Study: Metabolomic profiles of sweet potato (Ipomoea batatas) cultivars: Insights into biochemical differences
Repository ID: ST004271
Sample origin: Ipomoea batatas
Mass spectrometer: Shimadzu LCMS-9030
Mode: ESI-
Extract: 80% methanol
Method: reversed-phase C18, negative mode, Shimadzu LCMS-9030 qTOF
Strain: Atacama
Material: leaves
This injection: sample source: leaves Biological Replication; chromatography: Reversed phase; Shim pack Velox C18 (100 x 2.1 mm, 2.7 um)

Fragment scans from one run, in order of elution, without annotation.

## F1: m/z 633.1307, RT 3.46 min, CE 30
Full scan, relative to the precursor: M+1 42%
mz,intensity
305.0698,100
327.0520,8

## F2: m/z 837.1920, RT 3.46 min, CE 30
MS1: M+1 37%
mz,intensity
305.0705,100

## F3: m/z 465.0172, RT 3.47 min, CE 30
mz,intensity
191.0562,100
192.9962,66

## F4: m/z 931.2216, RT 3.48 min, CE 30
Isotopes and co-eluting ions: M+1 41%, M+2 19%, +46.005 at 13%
mz,intensity
151.0014,5
305.0702,100

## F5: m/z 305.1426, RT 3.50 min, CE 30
mz,intensity
135.0811,9
147.0815,31
163.1117,8
165.0918,9
225.1133,100

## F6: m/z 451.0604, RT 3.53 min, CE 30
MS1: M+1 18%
mz,intensity
191.0559,100

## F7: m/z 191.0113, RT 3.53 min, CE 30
mz,intensity
109.0289,100

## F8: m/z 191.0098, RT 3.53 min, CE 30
mz,intensity
127.0431,100

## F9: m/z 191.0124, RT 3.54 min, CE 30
mz,intensity
109.0297,100

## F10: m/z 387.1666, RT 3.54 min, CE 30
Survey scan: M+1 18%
mz,intensity
163.1125,100

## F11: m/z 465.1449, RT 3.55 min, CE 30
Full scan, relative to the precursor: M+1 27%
mz,intensity
110.9754,2
138.9689,1
177.0413,2
191.0562,16
241.0020,4
465.1442,100

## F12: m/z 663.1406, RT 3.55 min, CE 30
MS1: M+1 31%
mz,intensity
225.1127,6
305.0698,100

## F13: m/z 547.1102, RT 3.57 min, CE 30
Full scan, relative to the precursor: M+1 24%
mz,intensity
147.0432,7
207.0497,55
229.0153,44
269.0835,9
277.0488,13
295.0597,29
329.0926,10
339.0514,100

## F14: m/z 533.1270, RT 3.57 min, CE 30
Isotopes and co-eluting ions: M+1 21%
mz,intensity
135.0440,26
173.0451,67
179.0349,31
189.0400,11
191.0557,100
197.0441,10
207.0506,15
219.0299,31
230.0209,15
231.0199,11
335.0798,19
341.0584,25
353.0876,32
371.0958,22

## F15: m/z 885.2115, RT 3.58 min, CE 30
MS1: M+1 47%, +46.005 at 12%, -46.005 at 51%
mz,intensity
189.0391,6
191.0546,7
313.0724,13
339.0517,69
353.0889,12
369.0823,21
375.0650,7
531.1164,100
885.2116,9

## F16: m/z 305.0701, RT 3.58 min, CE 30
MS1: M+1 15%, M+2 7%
mz,intensity
135.0812,7
147.0815,24
225.1129,100
305.0705,12

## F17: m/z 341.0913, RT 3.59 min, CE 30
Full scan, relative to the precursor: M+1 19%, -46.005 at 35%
mz,intensity
101.0240,34
135.0449,39
137.0295,12
150.9720,18
164.9874,15
341.0893,100

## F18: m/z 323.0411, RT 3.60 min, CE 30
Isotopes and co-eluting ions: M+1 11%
mz,intensity
161.0207,61
206.0787,100

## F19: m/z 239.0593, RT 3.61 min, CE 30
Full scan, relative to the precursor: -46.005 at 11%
mz,intensity
113.0981,100
146.4247,35
159.1024,49

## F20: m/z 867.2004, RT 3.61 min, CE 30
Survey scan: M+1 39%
mz,intensity
173.0462,23
191.0572,37
513.1059,56
675.1428,96
705.1733,44
867.1982,100

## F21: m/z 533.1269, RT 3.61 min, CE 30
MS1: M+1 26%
mz,intensity
135.0447,100
173.0454,64
179.0349,49
191.0559,52
229.0150,16
230.0201,11
231.0212,12
295.0604,14
335.0775,15
339.0524,18
340.0547,28
341.0568,40
353.0883,30
371.1003,30

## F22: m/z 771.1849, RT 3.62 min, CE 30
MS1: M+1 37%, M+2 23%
mz,intensity
239.0595,100
339.0496,7
531.1140,7

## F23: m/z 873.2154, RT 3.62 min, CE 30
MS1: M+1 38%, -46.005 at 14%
mz,intensity
341.0912,100

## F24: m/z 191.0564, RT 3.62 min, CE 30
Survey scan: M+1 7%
mz,intensity
109.0296,100

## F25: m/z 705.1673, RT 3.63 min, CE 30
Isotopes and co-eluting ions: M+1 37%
mz,intensity
191.0564,15
316.7901,5
339.0515,46
513.1046,100

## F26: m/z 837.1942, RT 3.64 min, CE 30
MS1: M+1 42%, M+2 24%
mz,intensity
305.0706,100
305.1093,5

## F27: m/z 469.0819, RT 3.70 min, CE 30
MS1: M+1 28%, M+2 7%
mz,intensity
133.0518,12
134.0368,51
149.0603,24
173.0461,22
178.0262,41
193.0504,100
275.0193,8
387.1673,14

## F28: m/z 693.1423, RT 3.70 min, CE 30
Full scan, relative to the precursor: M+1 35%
mz,intensity
173.0448,8
177.0227,5
191.0547,9
229.0131,17
269.0805,8
295.0605,20
300.0289,18
313.0734,6
323.0167,6
339.0526,100
353.0876,6
487.1220,6
531.1156,14
625.1398,60

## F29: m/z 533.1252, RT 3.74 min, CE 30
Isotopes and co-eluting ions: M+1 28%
mz,intensity
135.0445,54
173.0453,100
179.0355,80
180.0394,13
191.0564,94
207.0512,87
208.0549,50
209.0562,73
295.0636,17
339.0508,20
340.0576,21
341.0566,43
353.0908,31
371.0977,22

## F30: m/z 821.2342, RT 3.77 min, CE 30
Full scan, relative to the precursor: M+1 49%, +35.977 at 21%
mz,intensity
304.9788,6
305.0691,45
305.1064,100
515.1213,8

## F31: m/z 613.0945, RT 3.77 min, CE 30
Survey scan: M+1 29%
mz,intensity
135.0446,8
155.0332,5
173.0460,26
179.0352,24
191.0566,36
335.0764,5
353.0880,100
451.0708,7
515.1189,24

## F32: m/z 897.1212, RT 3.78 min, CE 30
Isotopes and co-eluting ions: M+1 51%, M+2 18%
mz,intensity
301.0353,95
380.9928,100
515.1194,9

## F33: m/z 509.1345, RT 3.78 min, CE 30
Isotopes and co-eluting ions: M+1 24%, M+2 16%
mz,intensity
223.1336,81
267.1227,58
347.0791,60
509.1333,100

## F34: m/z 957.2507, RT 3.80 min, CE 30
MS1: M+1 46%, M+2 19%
mz,intensity
439.1112,7
441.1234,100
515.1199,13
516.1236,4

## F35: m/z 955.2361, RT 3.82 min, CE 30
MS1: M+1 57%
mz,intensity
439.1077,100

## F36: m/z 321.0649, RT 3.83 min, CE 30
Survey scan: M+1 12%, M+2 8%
mz,intensity
172.1953,100

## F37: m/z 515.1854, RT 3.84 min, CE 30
mz,intensity
135.0447,20
161.0242,6
173.0453,19
179.0349,70
191.0560,100
353.0882,18

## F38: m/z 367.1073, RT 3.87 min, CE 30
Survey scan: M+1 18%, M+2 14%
mz,intensity
151.0018,85
191.0560,87
227.1300,100
287.1515,88

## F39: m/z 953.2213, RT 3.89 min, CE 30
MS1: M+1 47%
mz,intensity
437.0919,100

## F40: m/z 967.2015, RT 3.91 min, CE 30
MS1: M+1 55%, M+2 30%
mz,intensity
449.1493,6
450.1553,5
451.0715,100
451.1614,15
515.1213,6

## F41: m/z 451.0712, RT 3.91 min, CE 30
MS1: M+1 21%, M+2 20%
mz,intensity
115.8545,46
341.1082,32
353.1107,26
364.1713,21
451.0685,100

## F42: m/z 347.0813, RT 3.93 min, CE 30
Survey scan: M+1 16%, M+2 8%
mz,intensity
135.0444,100
315.6443,33

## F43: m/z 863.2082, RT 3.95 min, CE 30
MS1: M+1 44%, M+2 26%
mz,intensity
347.0813,100

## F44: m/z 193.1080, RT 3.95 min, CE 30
mz,intensity
132.0214,14
133.0292,100
134.0369,11
161.0243,10

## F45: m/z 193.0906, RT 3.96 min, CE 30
mz,intensity
132.0212,15
133.0292,100
134.0370,13
161.0244,10

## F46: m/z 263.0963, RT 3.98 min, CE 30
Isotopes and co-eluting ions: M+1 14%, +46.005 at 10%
mz,intensity
115.0593,9
133.0687,100

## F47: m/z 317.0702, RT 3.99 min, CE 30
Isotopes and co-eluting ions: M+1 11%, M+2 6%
mz,intensity
145.1329,100

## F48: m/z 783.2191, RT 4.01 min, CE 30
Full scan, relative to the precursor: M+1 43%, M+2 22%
mz,intensity
267.0913,100

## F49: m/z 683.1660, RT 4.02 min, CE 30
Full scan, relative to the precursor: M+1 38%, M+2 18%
mz,intensity
173.0454,19
191.0552,12
267.1225,12
441.1776,100
603.2108,19
683.1650,67

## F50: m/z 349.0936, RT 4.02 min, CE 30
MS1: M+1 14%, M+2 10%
mz,intensity
174.9751,100

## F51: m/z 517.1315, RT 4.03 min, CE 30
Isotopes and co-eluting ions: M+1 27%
mz,intensity
133.0294,9
135.0451,14
161.0243,100
173.0452,15
174.0487,6
175.0507,8
179.0348,21
180.0390,10
181.0396,6
191.0556,14
192.0588,7
193.0609,7
355.0921,6
473.1470,11

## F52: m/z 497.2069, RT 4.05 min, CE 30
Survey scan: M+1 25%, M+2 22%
mz,intensity
135.0468,1
161.0240,3
173.0430,1
177.0027,1
177.0405,16
196.8451,2
213.0099,5
256.9976,24
351.8646,2
416.9904,4
417.2440,3
451.3267,4
497.2073,100

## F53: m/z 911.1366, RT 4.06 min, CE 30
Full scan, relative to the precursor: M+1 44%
mz,intensity
315.0507,84
395.0079,100

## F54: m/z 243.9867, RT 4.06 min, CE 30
mz,intensity
226.0293,80
227.0356,50
242.0217,100

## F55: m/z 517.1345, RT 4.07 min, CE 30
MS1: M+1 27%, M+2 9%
mz,intensity
133.0288,13
135.0449,8
161.0239,100
173.0459,11
179.0348,17
191.0562,6
473.1458,15

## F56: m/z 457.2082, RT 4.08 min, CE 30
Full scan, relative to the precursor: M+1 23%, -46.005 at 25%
mz,intensity
173.0465,100

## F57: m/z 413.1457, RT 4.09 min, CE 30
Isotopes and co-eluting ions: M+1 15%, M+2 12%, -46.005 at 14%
mz,intensity
119.0323,100

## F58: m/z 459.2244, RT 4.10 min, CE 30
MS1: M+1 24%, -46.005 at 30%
mz,intensity
101.0230,100

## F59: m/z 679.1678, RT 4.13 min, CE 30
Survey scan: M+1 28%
mz,intensity
161.0235,13
173.0449,21
177.0186,16
178.0278,5
179.0346,21
221.0464,5
343.0826,28
353.0861,13
355.0893,6
485.1157,20
517.1349,100

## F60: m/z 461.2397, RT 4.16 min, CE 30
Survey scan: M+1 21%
mz,intensity
137.0245,100

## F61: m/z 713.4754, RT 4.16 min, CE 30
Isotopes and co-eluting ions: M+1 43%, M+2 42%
mz,intensity
378.3191,6
677.4993,8
687.4725,1
713.4755,100

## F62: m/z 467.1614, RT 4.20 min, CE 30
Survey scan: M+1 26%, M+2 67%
mz,intensity
193.0513,9
241.0048,6
467.1598,100

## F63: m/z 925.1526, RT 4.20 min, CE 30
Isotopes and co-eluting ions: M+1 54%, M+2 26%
mz,intensity
329.0680,26
409.0243,100

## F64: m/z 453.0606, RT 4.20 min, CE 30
mz,intensity
116.0500,5
135.0449,4
161.0243,15
193.0508,9
203.0825,60
244.1559,32
249.0804,5
329.2244,12
373.2140,100

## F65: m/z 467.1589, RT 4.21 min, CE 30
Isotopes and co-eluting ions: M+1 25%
mz,intensity
133.0291,2
161.0254,4
193.0506,4
241.0047,6
307.8543,3
467.1591,100

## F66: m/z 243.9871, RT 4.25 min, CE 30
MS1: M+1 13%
mz,intensity
165.0190,50
186.0320,35
198.0312,16
214.0273,43
226.0279,31
227.0338,37
242.0199,100

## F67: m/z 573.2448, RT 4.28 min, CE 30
mz,intensity
135.0444,8
161.0240,100
179.0350,14
365.0882,7
493.3011,6
529.1722,20

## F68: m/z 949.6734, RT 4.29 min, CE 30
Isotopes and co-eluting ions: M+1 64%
mz,intensity
903.6672,100
949.6755,12

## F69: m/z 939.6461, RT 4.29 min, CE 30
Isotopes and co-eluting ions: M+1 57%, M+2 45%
mz,intensity
939.6459,100

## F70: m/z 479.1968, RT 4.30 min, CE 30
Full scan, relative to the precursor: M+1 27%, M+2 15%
mz,intensity
177.0411,15
194.9957,7
256.9977,39
479.1963,100

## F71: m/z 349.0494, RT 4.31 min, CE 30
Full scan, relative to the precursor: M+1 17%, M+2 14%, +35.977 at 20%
mz,intensity
133.0287,9
173.9989,15
174.0372,6
201.9963,24
202.0310,11
218.0257,10
221.0281,9
230.0291,12
234.0232,100
247.0319,17
250.0499,9
262.0534,17

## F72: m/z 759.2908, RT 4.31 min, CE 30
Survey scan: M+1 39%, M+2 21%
mz,intensity
516.2142,12
546.1877,15
547.2391,15
560.2043,54
607.2579,20
623.2510,10
639.2889,32
651.2463,11
683.2747,100
715.2975,9
724.0500,5

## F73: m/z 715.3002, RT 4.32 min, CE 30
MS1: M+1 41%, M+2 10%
mz,intensity
516.2098,21
546.1923,23
560.2072,30
607.2625,37
639.2739,43
683.2731,100

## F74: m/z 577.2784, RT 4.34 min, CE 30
mz,intensity
113.0240,15
131.0348,10
149.0453,18
161.0236,100
191.0546,13
531.2886,25

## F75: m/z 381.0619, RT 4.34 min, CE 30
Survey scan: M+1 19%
mz,intensity
264.0431,37
277.0517,40
278.0586,26
301.0393,10
321.0406,100
381.0615,50

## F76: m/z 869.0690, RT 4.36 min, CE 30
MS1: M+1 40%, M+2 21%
mz,intensity
343.0824,52
423.0396,100
445.0222,31

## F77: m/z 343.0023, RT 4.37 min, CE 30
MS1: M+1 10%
mz,intensity
242.0230,18
254.0207,5
257.0439,13
270.0172,18
285.0416,14
313.0346,100

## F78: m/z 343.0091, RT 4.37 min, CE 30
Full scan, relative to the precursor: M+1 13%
mz,intensity
242.0204,12
269.0470,11
270.0162,17
285.0393,13
298.0128,6
313.0347,100

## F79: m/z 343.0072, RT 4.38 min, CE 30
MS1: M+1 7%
mz,intensity
242.0212,21
257.0423,6
270.0193,29
285.0411,22
313.0352,100
328.0581,11

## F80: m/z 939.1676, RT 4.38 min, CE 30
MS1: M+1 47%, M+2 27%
mz,intensity
343.0836,23
423.0401,100

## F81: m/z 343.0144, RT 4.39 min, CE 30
mz,intensity
165.0185,6
242.0195,14
257.0466,6
269.0462,11
270.0161,21
285.0392,16
298.0127,6
313.0359,100

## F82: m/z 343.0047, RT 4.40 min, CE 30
mz,intensity
242.0215,14
254.0222,8
257.0448,13
269.0453,8
270.0164,23
285.0407,14
313.0363,100
328.0573,9

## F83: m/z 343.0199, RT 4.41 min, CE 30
mz,intensity
242.0243,20
254.0246,10
257.0451,21
269.0452,13
270.0179,16
285.0399,19
298.0114,12
313.0363,100
328.0590,8

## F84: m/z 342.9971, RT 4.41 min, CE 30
mz,intensity
242.0221,13
254.0181,7
270.0189,23
285.0408,29
313.0354,100
328.0611,15

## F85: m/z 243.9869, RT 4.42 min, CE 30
mz,intensity
143.8637,31
186.0317,31
204.8315,24
214.0273,49
226.0252,35
241.0134,23
242.0233,100

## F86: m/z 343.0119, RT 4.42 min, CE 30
mz,intensity
242.0225,13
254.0237,11
269.0440,9
270.0180,18
285.0415,16
298.0114,7
313.0354,100
328.0580,7

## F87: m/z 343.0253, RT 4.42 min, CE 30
mz,intensity
242.0239,9
254.0238,13
257.0438,6
269.0492,9
270.0141,10
285.0406,13
298.0068,7
301.1992,7
313.0352,100

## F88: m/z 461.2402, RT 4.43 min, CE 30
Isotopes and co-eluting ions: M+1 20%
mz,intensity
193.0535,100

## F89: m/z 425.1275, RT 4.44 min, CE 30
mz,intensity
161.0248,5
285.0414,6
313.0362,79
314.0392,10
315.0416,44
328.0589,100
329.0624,6
330.0650,61
343.0831,28
345.0900,17

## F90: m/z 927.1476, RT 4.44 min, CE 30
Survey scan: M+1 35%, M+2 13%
mz,intensity
343.0831,30
423.0414,100

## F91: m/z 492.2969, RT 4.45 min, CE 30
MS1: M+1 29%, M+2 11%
mz,intensity
119.0486,15
163.0419,9
180.0667,100
302.2135,10
329.0608,10
330.2061,16
344.0858,13
368.2513,13
386.2564,19
446.0284,16
492.2975,99
